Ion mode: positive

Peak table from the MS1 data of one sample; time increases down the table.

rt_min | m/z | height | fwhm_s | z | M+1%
12.30 | 261.883 | 2.0e0 | 4 | - | -
12.31 | 110.018 | 3.3e1 | 5 | - | -
12.31 | 142.988 | 1.3e1 | 7 | - | -
12.32 | 182.964 | 3.1e1 | 6 | - | -
12.32 | 108.960 | 4.1e0 | 5 | - | -
12.32 | 139.465 | 3.0e0 | 3 | - | -
12.33 | 101.509 | 9.1e0 | 15 | - | -
12.34 | 497.343 | 3.7e1 | 6 | - | -
12.34 | 115.970 | 1.9e1 | 5 | - | -
12.34 | 523.352 | 1.1e1 | 5 | - | -
12.34 | 178.987 | 8.1e0 | 6 | - | -
12.35 | 284.911 | 9.1e0 | 6 | - | -
12.35 | 178.995 | 7.1e0 | 6 | - | -
12.35 | 203.007 | 3.0e0 | 3 | - | -
12.35 | 115.965 | 2.7e1 | 7 | - | -
12.36 | 161.979 | 6.1e0 | 3 | - | -
12.37 | 112.515 | 2.5e1 | 11 | - | -
12.37 | 109.018 | 4.1e0 | 3 | - | -
12.38 | 186.962 | 3.5e1 | 4 | - | -
12.38 | 143.959 | 3.4e1 | 6 | - | -
12.38 | 165.987 | 2.0e1 | 9 | - | -
12.38 | 480.307 | 1.3e1 | 3 | - | -
12.38 | 159.964 | 1.2e1 | 5 | - | -
12.38 | 171.998 | 6.1e0 | 5 | - | -
12.38 | 285.905 | 5.1e0 | 3 | - | -
12.39 | 145.959 | 2.1e1 | 4 | - | -
12.39 | 101.071 | 1.1e1 | 5 | - | -
12.39 | 171.992 | 8.1e0 | 5 | - | -
12.39 | 337.275 | 6.1e0 | 7 | - | -
12.40 | 100.012 | 2.0e1 | 13 | - | -
12.40 | 100.956 | 5.1e0 | 5 | - | -
12.40 | 455.203 | 4.1e0 | 5 | - | -
12.41 | 130.970 | 1.6e1 | 8 | - | -
12.41 | 112.661 | 4.1e0 | 3 | - | -
12.41 | 182.193 | 6.1e0 | 6 | - | -
12.41 | 109.973 | 5.1e0 | 5 | - | -
12.44 | 102.127 | 1.1e1 | 7 | - | -
12.44 | 125.965 | 8.1e0 | 11 | - | -
12.44 | 149.986 | 4.1e0 | 5 | - | -
12.44 | 108.023 | 3.0e0 | 9 | - | -
12.45 | 128.953 | 1.8e1 | 12 | - | -
12.45 | 556.444 | 1.0e1 | 3 | - | -
12.46 | 111.855 | 4.1e0 | 3 | - | -
12.46 | 185.982 | 5.1e0 | 3 | - | -
12.47 | 158.007 | 1.1e1 | 3 | - | -
12.48 | 137.970 | 1.7e1 | 6 | - | -
12.48 | 117.960 | 1.2e1 | 9 | - | -
12.48 | 524.354 | 6.1e0 | 4 | - | -
12.49 | 101.008 | 1.0e1 | 7 | - | -
12.49 | 357.294 | 3.0e0 | 5 | - | -
12.49 | 109.018 | 3.0e0 | 4 | - | -
12.50 | 102.039 | 6.1e0 | 4 | - | -
12.50 | 273.261 | 3.0e0 | 3 | - | -
12.51 | 113.016 | 2.8e1 | 5 | - | -
12.51 | 639.175 | 7.1e0 | 4 | - | -
12.51 | 242.897 | 7.1e0 | 6 | - | -
12.51 | 112.955 | 6.1e0 | 7 | - | -
12.52 | 110.019 | 4.0e1 | 201 | - | -
12.52 | 108.965 | 8.1e0 | 5 | - | -
12.52 | 523.375 | 1.8e1 | 4 | - | -
12.52 | 109.521 | 3.0e0 | 2 | - | -
12.53 | 480.317 | 6.1e0 | 5 | - | -
12.53 | 112.089 | 5.1e0 | 4 | - | -
12.53 | 108.023 | 3.0e0 | 9 | - | -
12.54 | 113.516 | 5.1e0 | 4 | - | -
12.54 | 424.350 | 5.1e0 | 3 | - | -
12.55 | 184.988 | 4.3e1 | 9 | - | -
12.55 | 371.312 | 3.0e0 | 6 | - | -
12.56 | 154.964 | 1.6e1 | 4 | - | -
12.57 | 149.025 | 2.6e1 | 20 | - | -
12.57 | 110.948 | 3.0e0 | 4 | - | -
12.57 | 491.186 | 3.0e0 | 3 | - | -
12.58 | 113.965 | 3.2e1 | 4 | - | -
12.58 | 124.961 | 7.1e0 | 4 | - | -
12.59 | 166.967 | 7.9e0 | 3 | - | -
12.60 | 101.070 | 1.5e1 | 10 | - | -
12.60 | 193.005 | 5.1e0 | 2 | - | -
12.61 | 205.081 | 6.2e0 | 6 | - | -
12.61 | 111.674 | 3.0e0 | 5 | - | -
12.62 | 245.885 | 1.0e1 | 5 | - | -
12.62 | 100.961 | 7.9e0 | 5 | - | -
12.62 | 556.436 | 7.1e0 | 5 | - | -
12.62 | 108.022 | 5.1e0 | 4 | - | -
12.62 | 243.890 | 2.2e1 | 5 | - | -
12.62 | 142.993 | 2.0e1 | 5 | - | -
12.62 | 468.390 | 1.5e1 | 3 | - | -
12.63 | 113.962 | 3.3e1 | 6 | - | -
12.63 | 473.340 | 1.7e1 | 7 | - | -
12.63 | 101.008 | 8.9e0 | 8 | - | -
12.63 | 213.891 | 6.1e0 | 7 | - | -
12.64 | 138.967 | 7.1e0 | 4 | - | -
12.64 | 363.303 | 7.1e0 | 2 | - | -
12.65 | 522.354 | 3.7e1 | 4 | - | -
12.65 | 165.985 | 2.0e1 | 4 | - | -
12.65 | 125.966 | 1.1e1 | 5 | - | -
12.66 | 415.225 | 5.1e0 | 5 | - | -
12.68 | 143.960 | 3.6e1 | 4 | - | -
12.68 | 140.955 | 1.4e1 | 4 | - | -
12.68 | 484.496 | 5.1e0 | 5 | - | -
12.68 | 279.168 | 1.0e1 | 6 | - | -
